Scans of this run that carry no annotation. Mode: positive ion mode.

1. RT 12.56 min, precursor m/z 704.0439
30-100%: 644.0142 | 10-30%: 184.0721, 643.8799, 645.0080 | 0-10%: 469.8517, 508.2572, 644.9086

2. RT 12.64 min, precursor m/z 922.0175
30-100%: 922.0145 | 0-10%: 218.0192, 643.9913, 722.9628

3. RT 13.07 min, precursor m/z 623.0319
30-100%: 477.9897, 540.0057, 558.0162, 623.0329 | 10-30%: 331.9520, 393.9712, 413.9785, 415.9723, 455.9869, 475.9922, 541.0097 | 0-10%: 287.9469, 289.9448, 290.9326, 291.9338, 351.9606, 353.9546, 457.9811

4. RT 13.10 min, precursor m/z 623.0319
30-100%: 477.9881, 540.0051, 558.0139, 623.0308 | 10-30%: 331.9506, 351.9612, 393.9697, 413.9714, 415.9703, 455.9911, 475.9936, 541.0087 | 0-10%: 204.9754, 289.9398, 290.9265, 353.9595, 457.9820, 478.9847

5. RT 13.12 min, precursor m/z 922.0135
30-100%: 922.0166 | 0-10%: 301.1371, 459.8234, 624.0670, 644.0284, 677.9322

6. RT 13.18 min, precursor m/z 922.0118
30-100%: 922.0193 | 10-30%: 644.0174 | 0-10%: 453.9644, 789.9469, 789.9930

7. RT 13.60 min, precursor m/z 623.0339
30-100%: 477.9893, 540.0054, 558.0159, 623.0324 | 10-30%: 331.9550, 393.9693, 413.9770, 415.9740, 455.9901, 475.9926 | 0-10%: 287.9495, 289.9453, 329.9583, 351.9586, 352.9482, 395.9640, 457.9867, 541.0074

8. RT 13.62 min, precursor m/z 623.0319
30-100%: 477.9881, 540.0054, 558.0164, 623.0330 | 10-30%: 331.9521, 393.9724, 413.9771, 415.9722, 455.9896, 475.9962, 541.0056 | 0-10%: 287.9480, 289.9431, 311.9443, 333.9518, 351.9581, 457.9870, 478.9879

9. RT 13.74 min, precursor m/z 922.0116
30-100%: 922.0165 | 0-10%: 175.0343, 622.0473, 677.9356

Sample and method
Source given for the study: animalia
Acquired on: maXis
Preparation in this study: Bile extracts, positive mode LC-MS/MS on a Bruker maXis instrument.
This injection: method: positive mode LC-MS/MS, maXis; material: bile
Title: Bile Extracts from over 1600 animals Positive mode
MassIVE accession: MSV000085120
